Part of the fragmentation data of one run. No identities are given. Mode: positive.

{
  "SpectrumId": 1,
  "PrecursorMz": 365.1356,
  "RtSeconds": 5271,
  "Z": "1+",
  "mass": [76.9979, 126.0478, 143.0878, 158.9584, 167.0048, 273.1024, 286.8407, 297.1715, 347.3267, 365.1344],
  "intensity": [23, 19, 24, 15, 11, 21, 8, 8, 15, 100]
}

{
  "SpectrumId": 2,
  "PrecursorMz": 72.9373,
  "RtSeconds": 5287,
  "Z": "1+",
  "mass": [41.0386, 43.0187, 43.0421, 44.0497, 45.0335, 45.0507, 55.9339, 55.9673, 58.0631, 72.9366],
  "intensity": [13, 8, 17, 86, 81, 16, 100, 2, 19, 93]
}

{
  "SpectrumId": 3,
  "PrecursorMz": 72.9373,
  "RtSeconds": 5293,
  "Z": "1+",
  "mass": [42.0330, 44.0127, 44.0502, 45.0340, 53.0396, 55.0537, 55.9343, 56.0495, 58.0595, 72.9377],
  "intensity": [2, 4, 96, 30, 5, 5, 37, 10, 5, 100]
}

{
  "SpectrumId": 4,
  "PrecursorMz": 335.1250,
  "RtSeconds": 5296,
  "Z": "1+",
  "mass": [64.9762, 67.0526, 91.0558, 117.9556, 149.0192, 179.1781, 279.0629, 289.1307, 303.1599, 335.1218],
  "intensity": [12, 22, 11, 17, 9, 13, 16, 12, 7, 100]
}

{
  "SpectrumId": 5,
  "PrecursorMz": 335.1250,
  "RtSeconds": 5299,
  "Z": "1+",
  "mass": [45.0320, 99.0419, 99.9875, 228.8185, 228.9117, 247.2050, 257.9912, 259.8525, 303.2296, 335.1258],
  "intensity": [18, 20, 19, 3, 15, 16, 35, 7, 13, 100]
}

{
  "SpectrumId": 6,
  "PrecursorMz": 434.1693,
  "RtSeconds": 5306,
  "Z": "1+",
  "mass": [64.9763, 163.0593, 164.0591, 194.0634, 237.0779, 238.0786, 281.8188, 282.0483, 298.8391, 385.1179],
  "intensity": [4, 34, 6, 5, 100, 12, 5, 4, 5, 9]
}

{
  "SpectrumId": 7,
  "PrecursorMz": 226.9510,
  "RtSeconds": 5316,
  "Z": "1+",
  "mass": [67.9352, 69.0690, 90.9772, 137.0069, 137.0946, 164.9977, 167.0193, 197.0282],
  "intensity": [3, 4, 100, 4, 7, 5, 14, 15]
}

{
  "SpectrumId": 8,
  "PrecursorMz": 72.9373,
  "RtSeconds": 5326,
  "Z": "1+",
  "mass": [42.0329, 43.0174, 44.0494, 45.0343, 46.0655, 55.9346, 56.0490, 57.0575, 70.0654, 72.9364],
  "intensity": [12, 21, 62, 68, 13, 79, 17, 46, 21, 100]
}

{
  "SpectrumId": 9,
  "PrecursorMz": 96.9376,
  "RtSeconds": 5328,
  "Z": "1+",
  "mass": [45.0327, 53.0369, 54.0328, 54.0460, 54.9380, 55.0523, 67.0525, 68.9810, 69.0436, 81.0316],
  "intensity": [62, 14, 53, 100, 34, 77, 35, 27, 51, 51]
}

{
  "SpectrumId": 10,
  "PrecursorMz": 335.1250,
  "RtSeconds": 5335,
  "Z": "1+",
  "mass": [70.0668, 109.0276, 121.0647, 191.0629, 258.9919, 260.1666, 279.0605, 289.1301, 317.2103, 335.1247],
  "intensity": [12, 11, 43, 21, 33, 23, 46, 27, 15, 100]
}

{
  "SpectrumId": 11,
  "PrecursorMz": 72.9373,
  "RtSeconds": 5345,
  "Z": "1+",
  "mass": [41.0378, 42.0331, 42.3958, 44.0496, 45.0331, 45.0523, 55.9349, 56.0486, 72.9371],
  "intensity": [10, 13, 6, 77, 33, 14, 34, 20, 100]
}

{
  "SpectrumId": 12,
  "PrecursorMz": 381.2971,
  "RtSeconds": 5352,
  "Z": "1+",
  "mass": [47.0690, 64.9779, 73.0392, 83.0799, 90.9759, 105.0339, 153.9896, 205.0412, 252.1237, 313.2107],
  "intensity": [35, 33, 100, 38, 82, 41, 55, 52, 52, 38]
}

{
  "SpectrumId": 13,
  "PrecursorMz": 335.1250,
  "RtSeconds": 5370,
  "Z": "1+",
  "mass": [45.0332, 89.0576, 90.9780, 177.9090, 238.2669, 253.1446, 275.0260, 286.2678, 289.1355, 335.1275],
  "intensity": [8, 14, 2, 4, 21, 5, 4, 6, 32, 100]
}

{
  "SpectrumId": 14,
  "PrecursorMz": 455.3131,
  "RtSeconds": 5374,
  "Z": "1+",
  "mass": [60.0524, 275.8022, 291.7911, 306.1407, 315.1472, 318.7857, 319.7895, 319.9097, 330.1678, 455.3129],
  "intensity": [15, 7, 4, 4, 5, 5, 16, 6, 13, 100]
}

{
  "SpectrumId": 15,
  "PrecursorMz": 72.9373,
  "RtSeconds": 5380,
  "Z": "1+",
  "mass": [41.0392, 43.0532, 44.0490, 45.0156, 45.0338, 55.9341, 56.1027, 72.9367],
  "intensity": [3, 2, 9, 5, 11, 28, 2, 100]
}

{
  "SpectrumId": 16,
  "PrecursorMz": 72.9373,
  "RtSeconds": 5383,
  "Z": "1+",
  "mass": [41.0393, 42.0333, 43.0176, 44.0491, 45.0337, 49.7748, 55.0537, 55.9339, 58.0394, 72.9369],
  "intensity": [2, 26, 19, 5, 41, 2, 21, 48, 11, 100]
}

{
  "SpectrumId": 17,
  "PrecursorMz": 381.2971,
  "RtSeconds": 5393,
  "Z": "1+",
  "mass": [69.0675, 74.0943, 97.0642, 145.0646, 147.0819, 209.0813, 290.7788, 305.2078, 349.1938, 381.2993],
  "intensity": [26, 27, 23, 18, 32, 17, 27, 29, 23, 100]
}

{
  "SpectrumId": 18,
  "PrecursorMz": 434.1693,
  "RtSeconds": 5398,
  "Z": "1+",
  "mass": [119.9988, 163.0587, 164.0553, 237.0779, 238.0785, 281.0471, 298.9076, 371.0953, 385.1084, 417.0534],
  "intensity": [3, 10, 5, 100, 12, 4, 4, 6, 5, 4]
}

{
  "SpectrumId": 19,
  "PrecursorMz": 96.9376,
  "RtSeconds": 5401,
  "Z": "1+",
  "mass": [51.9409, 54.9377, 55.9460, 56.0474, 68.0553, 68.9821, 81.0319, 82.0402, 82.0641, 82.0806],
  "intensity": [23, 28, 46, 29, 46, 82, 66, 100, 9, 2]
}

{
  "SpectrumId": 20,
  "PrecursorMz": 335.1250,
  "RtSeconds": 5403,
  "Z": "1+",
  "mass": [73.9964, 91.0529, 117.9568, 169.0997, 198.9285, 211.1043, 219.1702, 258.9836, 295.1133, 335.1237],
  "intensity": [38, 64, 27, 40, 17, 37, 52, 14, 14, 100]
}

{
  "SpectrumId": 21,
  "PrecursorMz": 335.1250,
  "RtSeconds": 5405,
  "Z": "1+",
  "mass": [90.9785, 209.0743, 215.8565, 267.9007, 295.0175, 303.2189, 305.6845, 317.2034, 335.1219],
  "intensity": [10, 6, 3, 16, 10, 4, 6, 3, 100]
}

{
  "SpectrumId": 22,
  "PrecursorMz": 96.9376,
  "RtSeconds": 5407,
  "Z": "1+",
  "mass": [51.0238, 53.0380, 55.9437, 64.9796, 67.0524, 68.9808, 69.0116],
  "intensity": [37, 33, 6, 7, 87, 100, 4]
}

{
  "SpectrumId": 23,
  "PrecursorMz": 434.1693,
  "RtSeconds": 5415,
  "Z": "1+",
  "mass": [68.0588, 74.0970, 85.1009, 163.0605, 237.0781, 238.0816, 281.0499, 356.7971, 386.1168, 401.8217],
  "intensity": [5, 4, 3, 23, 100, 11, 2, 3, 2, 2]
}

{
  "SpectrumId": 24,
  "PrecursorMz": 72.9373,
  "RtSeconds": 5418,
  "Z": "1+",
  "mass": [43.0188, 43.0374, 43.0557, 44.0148, 44.0497, 45.0344, 55.9349, 57.2509, 70.0648, 72.9380],
  "intensity": [49, 34, 4, 4, 54, 84, 100, 4, 26, 57]
}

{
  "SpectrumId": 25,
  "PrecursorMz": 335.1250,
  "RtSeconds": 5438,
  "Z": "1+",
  "mass": [64.9784, 91.0521, 165.0648, 212.0923, 225.8918, 250.0742, 256.9864, 284.9233, 289.1263, 335.1252],
  "intensity": [8, 4, 12, 11, 14, 8, 4, 10, 14, 100]
}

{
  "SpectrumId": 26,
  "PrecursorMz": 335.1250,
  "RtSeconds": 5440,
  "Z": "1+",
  "mass": [84.9582, 91.0533, 112.9893, 115.0556, 158.0299, 230.8406, 271.2378, 275.1974, 303.1248, 335.1230],
  "intensity": [23, 28, 20, 15, 23, 17, 16, 16, 13, 100]
}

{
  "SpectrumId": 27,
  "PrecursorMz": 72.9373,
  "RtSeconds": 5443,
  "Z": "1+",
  "mass": [41.0402, 42.0347, 43.0170, 44.0140, 44.0501, 44.9794, 45.0339, 45.0534, 55.9348, 72.9365],
  "intensity": [17, 19, 8, 13, 100, 7, 56, 27, 29, 14]
}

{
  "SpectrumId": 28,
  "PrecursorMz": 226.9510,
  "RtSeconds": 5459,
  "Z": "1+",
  "mass": [85.1011, 90.9767, 97.1022, 137.0089, 167.0164, 194.8641],
  "intensity": [7, 100, 3, 10, 10, 2]
}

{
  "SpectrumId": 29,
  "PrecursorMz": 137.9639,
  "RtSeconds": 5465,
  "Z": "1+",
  "mass": [42.0332, 67.0553, 81.9355, 92.0534, 94.0621, 96.8972, 96.9241, 108.0796],
  "intensity": [21, 100, 94, 6, 29, 45, 3, 47]
}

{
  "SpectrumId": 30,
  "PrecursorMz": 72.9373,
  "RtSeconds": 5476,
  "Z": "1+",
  "mass": [44.0496, 45.0333, 45.0530, 46.0644, 55.9346, 72.9368],
  "intensity": [100, 73, 22, 10, 86, 78]
}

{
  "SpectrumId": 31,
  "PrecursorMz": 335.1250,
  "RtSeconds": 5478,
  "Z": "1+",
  "mass": [90.9764, 145.0845, 162.9905, 179.0572, 199.9663, 241.8675, 303.1357, 303.1559, 305.0852, 335.1259],
  "intensity": [20, 17, 21, 15, 22, 19, 28, 42, 18, 100]
}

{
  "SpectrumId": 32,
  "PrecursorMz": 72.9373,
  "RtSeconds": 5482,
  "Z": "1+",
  "mass": [41.1583, 43.0385, 44.0499, 45.0342, 45.0470, 55.9350, 72.9374],
  "intensity": [3, 5, 18, 24, 21, 79, 100]
}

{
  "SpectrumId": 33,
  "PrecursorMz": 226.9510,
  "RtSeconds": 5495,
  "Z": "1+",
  "mass": [61.0394, 90.9758, 97.0639, 149.0291, 167.0166, 195.1781, 197.0284, 209.1305],
  "intensity": [8, 100, 16, 6, 19, 6, 8, 10]
}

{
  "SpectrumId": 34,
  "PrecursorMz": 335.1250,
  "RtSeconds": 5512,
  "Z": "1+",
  "mass": [109.1019, 149.1340, 197.0966, 258.9900, 259.0541, 312.8005, 312.8587, 335.1255],
  "intensity": [8, 9, 10, 18, 1, 13, 1, 100]
}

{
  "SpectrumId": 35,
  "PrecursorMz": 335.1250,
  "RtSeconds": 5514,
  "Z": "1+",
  "mass": [172.8597, 220.9324, 226.8909, 244.7882, 247.1285, 257.9934, 258.9926, 289.0031, 317.2143, 335.1216],
  "intensity": [17, 4, 28, 21, 7, 10, 18, 5, 43, 100]
}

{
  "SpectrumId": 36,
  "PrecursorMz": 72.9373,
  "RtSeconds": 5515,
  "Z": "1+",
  "mass": [42.0321, 43.1442, 44.0498, 44.9956, 45.0331, 45.0559, 55.9341, 57.0584, 57.2044, 72.9362],
  "intensity": [4, 3, 45, 6, 28, 28, 53, 16, 4, 100]
}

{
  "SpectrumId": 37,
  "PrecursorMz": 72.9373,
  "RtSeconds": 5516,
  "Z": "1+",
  "mass": [41.0390, 42.0339, 43.0178, 44.0138, 44.0501, 45.0341, 45.0538, 46.0644, 55.9349, 72.9369],
  "intensity": [28, 16, 12, 24, 29, 52, 9, 5, 100, 74]
}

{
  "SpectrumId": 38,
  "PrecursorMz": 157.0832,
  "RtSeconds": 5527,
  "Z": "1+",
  "mass": [43.0169, 52.9471, 67.9349, 69.0684, 79.9434, 83.9288, 94.9423, 96.9357, 97.0990, 97.9461],
  "intensity": [20, 37, 11, 10, 14, 100, 14, 26, 16, 12]
}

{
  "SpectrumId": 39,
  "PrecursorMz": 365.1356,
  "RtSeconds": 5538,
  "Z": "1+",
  "mass": [90.9772, 158.9607, 186.9157, 201.8577, 243.0957, 262.2102, 307.2661, 308.2593, 319.1318, 365.1331],
  "intensity": [19, 4, 3, 8, 7, 6, 10, 3, 5, 100]
}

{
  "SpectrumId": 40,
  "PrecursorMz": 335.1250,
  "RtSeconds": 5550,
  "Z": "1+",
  "mass": [89.0592, 173.0936, 173.1312, 241.0180, 258.9900, 277.0013, 277.1770, 299.1808, 303.1487, 335.1267],
  "intensity": [10, 12, 1, 3, 3, 18, 9, 6, 2, 100]
}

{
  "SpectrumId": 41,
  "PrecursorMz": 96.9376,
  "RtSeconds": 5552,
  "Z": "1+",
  "mass": [41.0392, 55.0169, 55.9426, 56.0495, 79.0555, 80.0484, 82.0374],
  "intensity": [91, 30, 71, 100, 71, 39, 28]
}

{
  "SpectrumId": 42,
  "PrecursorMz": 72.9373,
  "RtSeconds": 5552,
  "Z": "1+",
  "mass": [41.0393, 42.0331, 43.0184, 44.0500, 45.0343, 46.0654, 55.9348, 56.2104, 70.0642, 72.9376],
  "intensity": [21, 3, 28, 34, 100, 9, 67, 3, 6, 64]
}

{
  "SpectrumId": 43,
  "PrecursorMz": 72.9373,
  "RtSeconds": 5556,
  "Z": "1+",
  "mass": [41.0383, 42.0338, 44.0512, 45.0340, 45.1576, 55.9353, 56.0954, 72.9372],
  "intensity": [12, 5, 76, 53, 7, 94, 3, 100]
}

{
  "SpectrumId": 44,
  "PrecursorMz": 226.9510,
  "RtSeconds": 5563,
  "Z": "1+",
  "mass": [61.0387, 69.0695, 71.0829, 73.0370, 90.9766, 167.0200, 194.1172, 196.9732, 197.0293],
  "intensity": [4, 4, 4, 5, 100, 15, 3, 3, 11]
}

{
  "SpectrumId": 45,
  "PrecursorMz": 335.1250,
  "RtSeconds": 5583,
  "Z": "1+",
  "mass": [64.9763, 111.0444, 111.0788, 146.9106, 147.1141, 214.9193, 219.1745, 226.9102, 270.8789, 335.1241],
  "intensity": [43, 22, 33, 36, 22, 24, 20, 20, 27, 100]
}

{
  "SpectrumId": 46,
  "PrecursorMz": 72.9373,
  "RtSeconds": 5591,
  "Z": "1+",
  "mass": [41.0378, 43.0166, 44.0124, 44.0487, 45.0329, 55.9343, 70.0641, 72.9361],
  "intensity": [26, 10, 14, 47, 66, 100, 27, 82]
}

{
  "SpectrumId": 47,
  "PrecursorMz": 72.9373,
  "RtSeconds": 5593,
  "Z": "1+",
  "mass": [42.0349, 44.0128, 44.0493, 45.0342, 45.0533, 55.9346, 55.9565, 56.0275, 72.9373],
  "intensity": [11, 31, 74, 89, 12, 87, 3, 3, 100]
}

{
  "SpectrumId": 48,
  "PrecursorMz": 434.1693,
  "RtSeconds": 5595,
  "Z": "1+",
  "mass": [46.0640, 72.0883, 111.0404, 120.0858, 163.0576, 237.0472, 237.0766, 238.0787, 281.0431, 300.0814],
  "intensity": [3, 3, 4, 2, 17, 4, 100, 15, 3, 2]
}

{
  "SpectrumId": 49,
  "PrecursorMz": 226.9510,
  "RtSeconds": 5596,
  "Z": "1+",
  "mass": [55.0528, 73.0636, 82.9314, 90.9755, 120.0423, 152.0104, 167.0185, 195.0945, 197.0294, 212.0575],
  "intensity": [15, 8, 6, 100, 6, 6, 12, 10, 18, 6]
}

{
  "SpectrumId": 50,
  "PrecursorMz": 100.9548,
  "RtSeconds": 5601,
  "mass": [44.0493, 55.0532, 55.9346, 68.9418, 72.9365, 84.9378],
  "intensity": [13, 8, 46, 13, 100, 4]
}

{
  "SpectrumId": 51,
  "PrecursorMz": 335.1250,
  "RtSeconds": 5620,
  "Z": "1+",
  "mass": [46.0641, 64.9769, 132.9836, 202.8185, 202.8721, 219.1790, 222.8971, 247.1682, 293.1783, 335.1242],
  "intensity": [33, 9, 21, 14, 20, 14, 15, 12, 34, 100]
}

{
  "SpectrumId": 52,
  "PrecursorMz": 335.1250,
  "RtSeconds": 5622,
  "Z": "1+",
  "mass": [125.0194, 149.0231, 199.9744, 244.8576, 247.2345, 247.8931, 287.1407, 303.1178, 315.1334, 335.1200],
  "intensity": [69, 56, 27, 22, 67, 75, 67, 20, 76, 100]
}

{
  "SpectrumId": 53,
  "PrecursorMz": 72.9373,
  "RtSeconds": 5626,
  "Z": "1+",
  "mass": [42.9990, 43.0178, 43.0460, 44.0476, 44.3981, 45.0336, 45.0601, 55.9343, 72.9366],
  "intensity": [6, 18, 1, 1, 2, 29, 1, 16, 100]
}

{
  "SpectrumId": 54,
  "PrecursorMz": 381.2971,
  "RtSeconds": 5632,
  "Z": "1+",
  "mass": [64.9770, 84.0898, 97.9127, 150.0595, 311.1430, 335.2996, 336.2829, 349.2269, 350.1230, 381.2946],
  "intensity": [13, 19, 5, 4, 4, 4, 7, 6, 8, 100]
}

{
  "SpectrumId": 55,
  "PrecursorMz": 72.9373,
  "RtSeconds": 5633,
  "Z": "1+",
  "mass": [42.0407, 44.0491, 45.0148, 45.0315, 55.9335, 72.9357],
  "intensity": [27, 95, 19, 42, 67, 100]
}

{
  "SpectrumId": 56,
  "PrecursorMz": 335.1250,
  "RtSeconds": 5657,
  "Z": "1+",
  "mass": [64.9772, 85.0941, 90.9735, 91.0565, 257.8011, 259.2046, 288.8315, 303.1181, 335.1235],
  "intensity": [17, 8, 15, 4, 18, 14, 10, 5, 100]
}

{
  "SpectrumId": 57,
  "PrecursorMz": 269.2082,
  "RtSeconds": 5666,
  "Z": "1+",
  "mass": [43.0553, 56.0573, 71.0852, 73.0407, 73.0732, 97.1028, 156.1688, 226.1178, 251.1205, 269.2069],
  "intensity": [58, 23, 21, 100, 4, 40, 6, 49, 8, 52]
}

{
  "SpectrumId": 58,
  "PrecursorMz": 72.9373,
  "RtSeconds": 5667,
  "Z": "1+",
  "mass": [42.0322, 43.0352, 43.8319, 44.0493, 44.0791, 45.0330, 55.9341, 57.0565, 70.0638, 72.9361],
  "intensity": [4, 8, 4, 100, 16, 43, 43, 15, 5, 82]
}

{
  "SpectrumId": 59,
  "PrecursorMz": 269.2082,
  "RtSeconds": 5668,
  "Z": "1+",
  "mass": [57.0697, 64.9773, 65.0364, 65.0750, 69.0709, 73.0406, 83.0842, 90.9755, 177.1204, 239.0738],
  "intensity": [54, 20, 100, 7, 42, 45, 32, 38, 32, 90]
}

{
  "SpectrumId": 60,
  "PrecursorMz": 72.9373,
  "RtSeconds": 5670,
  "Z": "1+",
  "mass": [41.0388, 42.0342, 43.0194, 43.0534, 44.0132, 45.0346, 45.0515, 55.0551, 55.9346, 72.9372],
  "intensity": [22, 26, 25, 13, 10, 34, 6, 15, 56, 100]
}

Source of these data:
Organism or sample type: Homo sapiens
Mass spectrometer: 6545 Q-TOF LC/MS
Project: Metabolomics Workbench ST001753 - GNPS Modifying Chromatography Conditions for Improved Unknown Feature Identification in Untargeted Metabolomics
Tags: GNPS
